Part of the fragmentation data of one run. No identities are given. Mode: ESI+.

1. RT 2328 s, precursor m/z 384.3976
323.332 ... 1.000
328.359 ... 0.086
338.378 ... 0.048
366.373 ... 0.143

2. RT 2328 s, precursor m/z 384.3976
310.368 ... 0.065
323.371 ... 1.000
338.413 ... 0.181
366.399 ... 0.477
367.343 ... 0.314

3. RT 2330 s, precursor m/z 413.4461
111.125 ... 0.073
245.172 ... 0.305
267.246 ... 0.081
287.292 ... 0.232
301.194 ... 0.288
329.275 ... 0.097
339.297 ... 0.087
341.181 ... 0.075
353.414 ... 0.155
355.334 ... 0.179
357.363 ... 0.344
368.418 ... 0.084
371.393 ... 0.086
377.318 ... 0.070
381.333 ... 0.092
394.759 ... 0.151
395.400 ... 1.000
396.407 ... 0.566

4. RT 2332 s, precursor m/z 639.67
313.259 ... 0.107
326.374 ... 0.465
327.397 ... 0.771
328.397 ... 0.291
353.304 ... 0.254
399.123 ... 0.125
527.315 ... 0.104
537.515 ... 0.102
541.562 ... 0.125
565.698 ... 0.117
579.389 ... 0.154
581.732 ... 0.123
582.719 ... 0.242
583.402 ... 0.934
584.428 ... 0.237
597.460 ... 0.096
621.575 ... 1.000
622.537 ... 0.428

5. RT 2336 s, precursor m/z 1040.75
227.143 ... 0.569
255.222 ... 1.000
1023.706 ... 0.128

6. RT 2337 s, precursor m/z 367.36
123.167 ... 0.064
185.112 ... 0.046
199.176 ... 0.055
213.219 ... 0.055
227.199 ... 0.077
239.257 ... 0.044
255.248 ... 0.089
269.282 ... 0.085
283.301 ... 0.113
297.302 ... 0.070
311.247 ... 0.213
331.405 ... 0.154
349.374 ... 1.000

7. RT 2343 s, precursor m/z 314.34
296.354 ... 1.000

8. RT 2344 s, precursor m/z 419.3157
71.095 ... 0.082
127.140 ... 0.588
149.040 ... 0.228
261.191 ... 0.098
275.118 ... 1.000
289.142 ... 0.113
293.165 ... 0.286
363.194 ... 0.049
401.411 ... 0.168

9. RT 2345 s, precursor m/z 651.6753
326.342 ... 0.066
455.162 ... 0.053
483.193 ... 0.313
511.225 ... 0.050
539.256 ... 1.000
595.318 ... 0.124

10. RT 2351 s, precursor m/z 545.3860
369.175 ... 0.042
405.457 ... 0.042
429.341 ... 0.045
433.115 ... 0.068
471.419 ... 0.110
482.579 ... 0.073
485.524 ... 0.072
487.415 ... 0.189
489.265 ... 0.655
499.306 ... 0.146
500.382 ... 0.740
501.503 ... 0.041
502.418 ... 0.046
503.544 ... 0.043
526.837 ... 0.121
527.512 ... 1.000
528.551 ... 0.103

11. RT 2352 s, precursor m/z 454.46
239.303 ... 0.051
300.355 ... 0.041
315.274 ... 0.040
329.230 ... 0.067
394.288 ... 0.061
419.410 ... 0.059
436.432 ... 0.423
437.391 ... 1.000

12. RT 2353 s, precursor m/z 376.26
97.100 ... 0.063
99.112 ... 0.064
124.026 ... 0.094
157.135 ... 0.092
189.205 ... 0.046
246.246 ... 0.062
263.232 ... 0.047
273.270 ... 0.063
293.270 ... 0.222
294.364 ... 0.061
302.289 ... 0.145
319.227 ... 0.406
320.186 ... 1.000
321.217 ... 0.141
341.240 ... 0.196
342.407 ... 0.046
358.367 ... 0.817
359.280 ... 0.612

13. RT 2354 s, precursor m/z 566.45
104.107 ... 0.919
184.074 ... 0.133
566.454 ... 1.000

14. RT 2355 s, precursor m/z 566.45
184.140 ... 0.093
267.205 ... 0.087
312.304 ... 0.065
489.480 ... 0.081
491.683 ... 0.049
503.613 ... 0.040
505.419 ... 0.065
507.370 ... 0.079
508.590 ... 0.133
510.281 ... 0.132
511.436 ... 0.121
521.442 ... 0.069
522.396 ... 0.055
530.607 ... 0.182
531.461 ... 0.103
548.469 ... 1.000
549.594 ... 0.474
558.014 ... 0.044

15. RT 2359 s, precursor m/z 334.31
96.991 ... 0.158
99.068 ... 0.135
101.141 ... 0.175
123.087 ... 0.464
127.086 ... 0.278
149.116 ... 0.112
157.024 ... 0.155
185.096 ... 0.136
204.213 ... 0.134
208.242 ... 0.164
221.163 ... 0.138
247.770 ... 0.178
260.252 ... 0.252
271.338 ... 0.168
278.108 ... 0.190
316.333 ... 1.000
317.228 ... 0.114
328.284 ... 0.289

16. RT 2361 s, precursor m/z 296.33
137.102 ... 0.092
150.098 ... 0.097
166.955 ... 0.070
170.174 ... 0.067
193.144 ... 0.098
208.258 ... 0.096
223.164 ... 0.098
225.121 ... 0.147
232.259 ... 0.068
237.169 ... 0.161
238.273 ... 0.078
240.180 ... 0.200
253.314 ... 0.140
261.254 ... 0.160
264.308 ... 0.078
268.129 ... 0.130
278.250 ... 1.000
279.256 ... 0.646

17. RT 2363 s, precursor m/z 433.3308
99.132 ... 0.276
127.103 ... 1.000
141.135 ... 0.925
149.093 ... 0.118
167.141 ... 0.074
275.154 ... 0.851
289.101 ... 0.708
293.170 ... 0.788
307.232 ... 0.621
377.281 ... 0.087

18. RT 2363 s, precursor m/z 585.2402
211.193 ... 0.235
339.979 ... 0.147
566.779 ... 0.063
568.087 ... 1.000

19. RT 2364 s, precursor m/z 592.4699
104.107 ... 1.000
125.000 ... 0.042
184.074 ... 0.214
592.471 ... 0.605

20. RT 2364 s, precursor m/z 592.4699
184.099 ... 0.241
474.287 ... 0.064
515.475 ... 0.113
518.357 ... 0.041
521.110 ... 0.044
531.403 ... 0.131
532.576 ... 0.098
533.466 ... 0.193
534.547 ... 0.066
535.410 ... 0.063
536.348 ... 0.279
547.406 ... 0.096
548.591 ... 0.054
557.317 ... 0.041
573.577 ... 0.130
574.529 ... 1.000
575.470 ... 0.192
584.341 ... 0.050

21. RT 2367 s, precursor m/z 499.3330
387.209 ... 0.186
443.272 ... 1.000
499.334 ... 0.164

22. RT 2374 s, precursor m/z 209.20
139.124 ... 0.102
149.069 ... 1.000
167.090 ... 0.461
191.114 ... 0.934

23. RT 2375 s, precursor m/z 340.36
266.319 ... 0.095
267.333 ... 0.083
270.280 ... 0.062
280.324 ... 0.187
282.296 ... 0.052
283.253 ... 0.048
284.275 ... 1.000
285.292 ... 0.066
294.283 ... 0.071
296.223 ... 0.137
298.353 ... 0.115
304.227 ... 0.078
305.374 ... 0.260
322.301 ... 0.331
323.298 ... 0.579

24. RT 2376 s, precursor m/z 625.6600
105.070 ... 0.292
312.326 ... 0.523
313.330 ... 1.000
314.333 ... 0.464
339.289 ... 0.065

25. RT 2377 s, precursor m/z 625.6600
312.355 ... 0.548
313.356 ... 1.000
314.311 ... 0.519
339.263 ... 0.073

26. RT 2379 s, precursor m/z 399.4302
129.141 ... 0.059
199.158 ... 0.130
231.144 ... 0.619
255.133 ... 0.199
269.229 ... 0.047
273.236 ... 0.193
299.183 ... 1.000
300.285 ... 0.066
339.382 ... 0.324
343.323 ... 0.075
353.386 ... 0.115
363.274 ... 0.047
369.364 ... 0.086
381.363 ... 0.416
382.383 ... 0.128

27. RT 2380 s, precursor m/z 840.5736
184.068 ... 0.046
653.719 ... 0.073
654.645 ... 0.100
655.633 ... 0.861
660.608 ... 0.057
700.538 ... 0.055
785.555 ... 0.051
804.767 ... 0.143
806.648 ... 0.451
822.639 ... 1.000

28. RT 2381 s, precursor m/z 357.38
147.196 ... 0.057
189.233 ... 0.083
203.162 ... 0.287
232.238 ... 0.072
245.161 ... 0.068
259.011 ... 0.049
265.280 ... 0.099
295.224 ... 0.045
296.836 ... 0.080
301.312 ... 0.089
327.353 ... 0.167
329.402 ... 0.047
339.316 ... 1.000
340.191 ... 0.115

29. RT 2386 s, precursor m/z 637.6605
312.352 ... 0.127
326.367 ... 1.000
580.655 ... 0.064
581.330 ... 0.455
582.378 ... 0.060
619.543 ... 0.052

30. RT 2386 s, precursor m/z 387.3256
173.070 ... 0.119
201.123 ... 1.000
219.122 ... 0.095
243.175 ... 0.057
331.150 ... 0.081
369.351 ... 0.055

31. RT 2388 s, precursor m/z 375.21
123.042 ... 0.052
165.142 ... 0.059
293.322 ... 0.046
319.176 ... 1.000
320.147 ... 0.106
357.361 ... 0.210
358.336 ... 0.063

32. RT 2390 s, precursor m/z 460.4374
111.134 ... 0.062
113.074 ... 0.282
131.063 ... 1.000
137.153 ... 0.043
149.105 ... 0.041
153.178 ... 0.045
191.100 ... 0.057
395.423 ... 0.055
404.475 ... 0.119
405.323 ... 0.061
415.444 ... 0.044
425.271 ... 0.052
442.362 ... 0.196
443.363 ... 0.314

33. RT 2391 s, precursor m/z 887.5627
227.217 ... 0.052
309.251 ... 0.043
341.353 ... 0.065
343.245 ... 0.050
455.389 ... 0.123
627.536 ... 1.000
857.599 ... 0.048
869.630 ... 0.116

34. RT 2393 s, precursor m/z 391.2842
71.081 ... 0.115
113.115 ... 0.274
149.061 ... 1.000
167.035 ... 0.246
261.232 ... 0.106
279.153 ... 0.828
335.246 ... 0.084
373.379 ... 0.182

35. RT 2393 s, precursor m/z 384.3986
97.102 ... 0.041
310.311 ... 0.439
323.331 ... 0.676
324.364 ... 0.056
328.357 ... 0.251
338.381 ... 0.061
342.373 ... 0.075
366.373 ... 1.000

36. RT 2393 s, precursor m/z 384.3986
323.360 ... 0.190
328.385 ... 0.063
366.365 ... 1.000
367.310 ... 0.177

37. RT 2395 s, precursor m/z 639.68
314.378 ... 0.327
326.404 ... 0.240
328.339 ... 0.075
338.904 ... 0.111
353.274 ... 0.103
527.370 ... 0.074
537.675 ... 0.072
563.440 ... 0.090
565.622 ... 0.080
579.484 ... 0.085
581.469 ... 0.139
582.432 ... 0.102
583.334 ... 1.000
584.449 ... 0.130
604.592 ... 0.064
611.432 ... 0.076
621.536 ... 0.252
622.560 ... 0.172

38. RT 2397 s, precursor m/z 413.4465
245.188 ... 0.193
267.297 ... 0.057
271.277 ... 0.055
287.212 ... 0.097
301.181 ... 0.263
313.073 ... 0.093
329.336 ... 0.054
339.118 ... 0.071
341.165 ... 0.095
353.356 ... 0.156
354.316 ... 0.053
355.333 ... 0.061
357.345 ... 0.221
367.383 ... 0.101
368.361 ... 0.079
371.423 ... 0.057
395.328 ... 1.000
396.301 ... 0.303

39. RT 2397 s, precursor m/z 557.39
123.081 ... 0.045
389.189 ... 0.073
445.251 ... 0.926
501.313 ... 1.000

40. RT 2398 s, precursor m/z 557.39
292.189 ... 0.121
445.405 ... 0.076
501.334 ... 1.000
538.697 ... 0.058
539.508 ... 0.167
540.491 ... 0.314
549.105 ... 0.055

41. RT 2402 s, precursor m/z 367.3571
123.070 ... 0.043
199.231 ... 0.048
213.204 ... 0.055
227.210 ... 0.081
241.279 ... 0.073
255.249 ... 0.086
269.249 ... 0.087
283.209 ... 0.117
297.288 ... 0.072
311.248 ... 0.203
331.357 ... 0.150
349.330 ... 1.000

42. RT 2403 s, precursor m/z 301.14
103.087 ... 0.046
123.019 ... 0.054
133.168 ... 0.055
139.036 ... 0.333
185.202 ... 0.116
203.085 ... 0.140
211.112 ... 0.049
217.148 ... 0.147
239.304 ... 0.095
240.275 ... 0.350
243.073 ... 0.202
255.237 ... 0.181
273.316 ... 0.091
282.227 ... 0.210
283.233 ... 1.000
284.253 ... 0.200

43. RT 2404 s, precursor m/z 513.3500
401.224 ... 0.204
457.287 ... 1.000
513.349 ... 0.131

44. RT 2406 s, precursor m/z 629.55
95.085 ... 0.053
314.342 ... 0.919
315.346 ... 1.000
316.349 ... 0.144
341.306 ... 0.114
629.556 ... 0.787

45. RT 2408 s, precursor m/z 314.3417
296.336 ... 1.000

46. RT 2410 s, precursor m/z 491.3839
431.467 ... 0.056
433.453 ... 0.128
435.405 ... 0.093
445.464 ... 0.042
455.539 ... 0.112
473.451 ... 1.000

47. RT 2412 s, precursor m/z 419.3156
85.122 ... 0.175
113.114 ... 0.060
127.127 ... 0.524
141.142 ... 0.084
149.007 ... 0.325
261.076 ... 0.110
275.088 ... 1.000
289.250 ... 0.088
293.145 ... 0.205
363.220 ... 0.066
401.400 ... 0.196

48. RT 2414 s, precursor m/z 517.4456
363.383 ... 0.163
405.334 ... 1.000
445.448 ... 0.046
502.471 ... 0.130

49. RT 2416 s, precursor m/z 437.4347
95.094 ... 0.335
109.118 ... 0.637
111.139 ... 0.383
123.128 ... 0.546
125.142 ... 0.409
137.131 ... 0.433
139.149 ... 0.236
151.144 ... 1.000
153.172 ... 0.176
165.201 ... 0.385
179.196 ... 0.279
191.206 ... 0.251
193.213 ... 0.559
233.210 ... 0.201
381.348 ... 0.403
393.447 ... 0.210
401.454 ... 0.555
419.413 ... 0.901

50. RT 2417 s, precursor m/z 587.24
211.185 ... 0.132
250.122 ... 0.232
342.077 ... 0.070
458.388 ... 0.055
529.641 ... 0.041
568.604 ... 0.070
570.070 ... 1.000

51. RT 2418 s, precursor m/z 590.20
181.066 ... 0.065
407.467 ... 0.083
511.666 ... 0.062
513.275 ... 0.071
517.362 ... 0.130
529.526 ... 0.086
530.442 ... 0.290
531.481 ... 0.310
532.746 ... 0.111
533.471 ... 0.062
544.893 ... 0.135
545.605 ... 0.136
553.580 ... 0.091
554.497 ... 0.080
555.486 ... 0.064
571.588 ... 0.316
572.585 ... 1.000
573.515 ... 0.953

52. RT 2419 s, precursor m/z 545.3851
433.498 ... 0.079
459.370 ... 0.064
471.420 ... 0.205
487.502 ... 0.054
489.296 ... 0.798
490.132 ... 0.050
499.448 ... 0.159
500.487 ... 1.000
509.607 ... 0.047
526.575 ... 0.082
527.518 ... 0.700
528.537 ... 0.187

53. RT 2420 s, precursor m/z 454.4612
211.208 ... 0.043
267.277 ... 0.075
329.263 ... 0.069
394.417 ... 0.058
399.198 ... 0.121
408.700 ... 0.049
409.485 ... 0.061
418.402 ... 0.047
419.447 ... 0.045
436.465 ... 0.612
437.376 ... 1.000

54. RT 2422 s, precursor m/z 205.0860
102.006 ... 0.255
104.902 ... 0.338
105.935 ... 0.290
121.101 ... 0.562
135.117 ... 0.846
149.133 ... 0.959
205.087 ... 1.000

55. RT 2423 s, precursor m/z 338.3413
198.197 ... 0.040
212.243 ... 0.050
226.245 ... 0.051
240.277 ... 0.065
254.273 ... 0.073
268.300 ... 0.046
282.286 ... 0.042
303.336 ... 0.441
321.363 ... 1.000

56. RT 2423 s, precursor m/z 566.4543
104.107 ... 1.000
184.074 ... 0.200
566.455 ... 0.630

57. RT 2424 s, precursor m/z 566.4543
140.869 ... 0.058
184.068 ... 0.094
323.359 ... 0.070
424.414 ... 0.057
489.572 ... 0.148
505.387 ... 0.119
506.491 ... 0.140
507.407 ... 0.170
508.466 ... 0.284
510.463 ... 0.130
513.493 ... 0.073
520.565 ... 0.108
521.528 ... 0.108
530.597 ... 0.320
531.567 ... 0.234
547.551 ... 0.127
548.498 ... 1.000
549.586 ... 0.542

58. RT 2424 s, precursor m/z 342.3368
282.316 ... 0.058
296.332 ... 0.418
300.327 ... 0.047
311.295 ... 1.000
324.363 ... 0.192

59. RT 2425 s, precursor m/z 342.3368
311.308 ... 1.000
324.373 ... 0.237
325.308 ... 0.280

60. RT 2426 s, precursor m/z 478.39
433.329 ... 1.000
460.440 ... 0.130

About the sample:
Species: Homo sapiens
MS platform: LTQ Orbitrap Velos
Method: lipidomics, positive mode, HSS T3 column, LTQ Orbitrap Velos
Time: 36 h
Treatment: mock infection
Extract: MPLEx chloroform phase (lipids)
Material: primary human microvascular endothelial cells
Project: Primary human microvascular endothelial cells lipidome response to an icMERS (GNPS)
